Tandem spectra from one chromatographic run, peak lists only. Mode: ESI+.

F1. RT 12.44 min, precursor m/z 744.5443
1) (73.029,3)
2) (81.071,3)
3) (86.097,21)
4) (125.000,11)
5) (184.074,100)
6) (185.077,8)
7) (306.316,5)
8) (324.328,5)
9) (550.520,14)
10) (568.537,12)

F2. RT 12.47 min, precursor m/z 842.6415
1) (60.082,3)
2) (86.097,19)
3) (125.000,9)
4) (184.074,100)
5) (185.077,5)
6) (784.586,12)
7) (785.589,3)

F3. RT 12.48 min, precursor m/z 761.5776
1) (60.082,5)
2) (86.097,21)
3) (87.100,5)
4) (125.000,12)
5) (184.074,100)
6) (185.077,28)
7) (186.078,16)
8) (761.580,5)

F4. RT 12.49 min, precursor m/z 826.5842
1) (60.082,3)
2) (86.097,20)
3) (102.055,2)
4) (125.000,11)
5) (184.074,100)
6) (185.078,3)
7) (826.578,10)

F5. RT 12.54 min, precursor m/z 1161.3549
1) (86.097,33)
2) (125.000,12)
3) (146.982,33)
4) (184.074,100)
5) (597.489,10)
6) (758.572,11)
7) (780.553,26)
8) (781.556,15)
9) (782.560,7)
10) (806.570,7)

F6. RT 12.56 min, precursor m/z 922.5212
1) (86.097,19)
2) (125.000,13)
3) (184.074,100)
4) (185.077,3)
5) (922.528,13)

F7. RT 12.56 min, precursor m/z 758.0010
1) (60.082,4)
2) (86.097,19)
3) (125.000,10)
4) (184.074,100)

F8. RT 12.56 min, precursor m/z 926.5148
1) (71.074,2)
2) (86.097,20)
3) (91.929,2)
4) (125.000,12)
5) (184.074,100)
6) (185.077,8)
7) (186.078,2)
8) (926.521,12)

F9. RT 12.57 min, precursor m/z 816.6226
1) (60.082,3)
2) (86.097,16)
3) (125.000,9)
4) (184.074,100)
5) (185.077,3)
6) (758.571,16)
7) (759.574,5)

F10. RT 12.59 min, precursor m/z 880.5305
1) (86.097,19)
2) (125.000,11)
3) (184.074,100)
4) (185.077,5)
5) (880.534,5)

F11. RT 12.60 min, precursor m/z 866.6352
1) (60.082,3)
2) (86.097,16)
3) (125.000,8)
4) (184.074,100)
5) (185.078,3)
6) (808.586,14)
7) (809.589,5)

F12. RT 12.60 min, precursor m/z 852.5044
1) (60.082,4)
2) (71.074,3)
3) (81.071,3)
4) (86.097,27)
5) (91.928,3)
6) (125.000,10)
7) (146.982,21)
8) (184.074,100)
9) (185.077,6)
10) (597.486,6)

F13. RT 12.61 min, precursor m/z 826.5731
1) (60.082,4)
2) (86.097,19)
3) (125.000,11)
4) (184.074,100)
5) (185.077,8)
6) (767.580,4)
7) (826.569,5)

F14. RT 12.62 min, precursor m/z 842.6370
1) (60.082,3)
2) (86.097,15)
3) (125.000,9)
4) (184.074,100)
5) (185.077,3)
6) (784.587,13)
7) (785.588,4)

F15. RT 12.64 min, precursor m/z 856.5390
1) (60.082,3)
2) (86.097,21)
3) (125.000,11)
4) (146.982,3)
5) (184.074,100)
6) (185.077,5)
7) (856.538,6)

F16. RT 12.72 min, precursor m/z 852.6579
1) (60.082,3)
2) (86.097,18)
3) (125.000,9)
4) (146.982,2)
5) (184.074,100)
6) (185.077,5)
7) (794.607,10)
8) (795.612,3)

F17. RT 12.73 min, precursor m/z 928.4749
1) (71.074,3)
2) (86.097,20)
3) (125.000,14)
4) (184.074,100)
5) (185.078,5)
6) (928.474,11)

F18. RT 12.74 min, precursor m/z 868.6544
1) (86.097,15)
2) (125.000,9)
3) (184.074,100)
4) (185.077,3)
5) (810.602,14)
6) (811.607,4)

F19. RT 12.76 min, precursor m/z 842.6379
1) (60.082,2)
2) (86.097,15)
3) (125.000,9)
4) (184.074,100)
5) (185.077,3)
6) (784.587,15)
7) (785.591,6)

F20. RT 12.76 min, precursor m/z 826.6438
1) (60.082,3)
2) (86.097,16)
3) (104.108,2)
4) (125.000,9)
5) (184.074,100)
6) (185.077,4)
7) (768.593,12)
8) (769.597,4)

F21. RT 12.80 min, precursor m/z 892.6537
1) (86.097,18)
2) (125.000,10)
3) (184.074,100)
4) (185.077,3)
5) (834.602,17)
6) (835.606,7)

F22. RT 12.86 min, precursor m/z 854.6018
1) (60.082,3)
2) (86.097,17)
3) (125.000,10)
4) (184.074,100)
5) (185.077,4)
6) (854.606,12)

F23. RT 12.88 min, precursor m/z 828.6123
1) (60.082,3)
2) (86.097,19)
3) (91.933,2)
4) (125.000,10)
5) (184.074,100)
6) (185.077,5)
7) (339.290,2)
8) (770.598,3)
9) (828.619,5)

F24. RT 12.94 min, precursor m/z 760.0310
1) (60.082,3)
2) (86.097,17)
3) (125.000,9)
4) (184.074,100)

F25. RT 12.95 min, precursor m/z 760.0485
1) (60.082,3)
2) (86.097,17)
3) (125.000,9)
4) (184.074,100)

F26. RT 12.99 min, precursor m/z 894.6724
1) (86.097,22)
2) (91.930,5)
3) (125.000,9)
4) (184.074,100)
5) (185.077,5)
6) (836.619,15)
7) (837.622,5)

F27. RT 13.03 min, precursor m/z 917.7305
1) (86.097,16)
2) (91.931,3)
3) (125.000,10)
4) (184.074,100)
5) (185.077,4)
6) (786.602,24)
7) (787.607,10)

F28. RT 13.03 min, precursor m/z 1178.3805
1) (86.097,24)
2) (125.000,15)
3) (146.982,22)
4) (184.074,100)
5) (185.077,6)
6) (625.518,7)
7) (782.563,6)
8) (786.602,7)
9) (808.583,17)
10) (809.589,9)

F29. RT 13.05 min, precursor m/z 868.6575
1) (86.097,16)
2) (125.000,9)
3) (184.074,100)
4) (185.077,3)
5) (810.602,14)
6) (811.606,6)

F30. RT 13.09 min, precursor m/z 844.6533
1) (60.082,3)
2) (86.097,14)
3) (125.000,8)
4) (184.074,100)
5) (185.078,2)
6) (786.602,16)
7) (787.605,5)

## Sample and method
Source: Homo sapiens
Acquired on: Q-Exactive
Preparation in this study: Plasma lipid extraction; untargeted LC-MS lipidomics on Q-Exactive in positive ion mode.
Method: positive mode LC-MS, Q-Exactive
Clinical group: early-stage lung cancer
Material: plasma
Data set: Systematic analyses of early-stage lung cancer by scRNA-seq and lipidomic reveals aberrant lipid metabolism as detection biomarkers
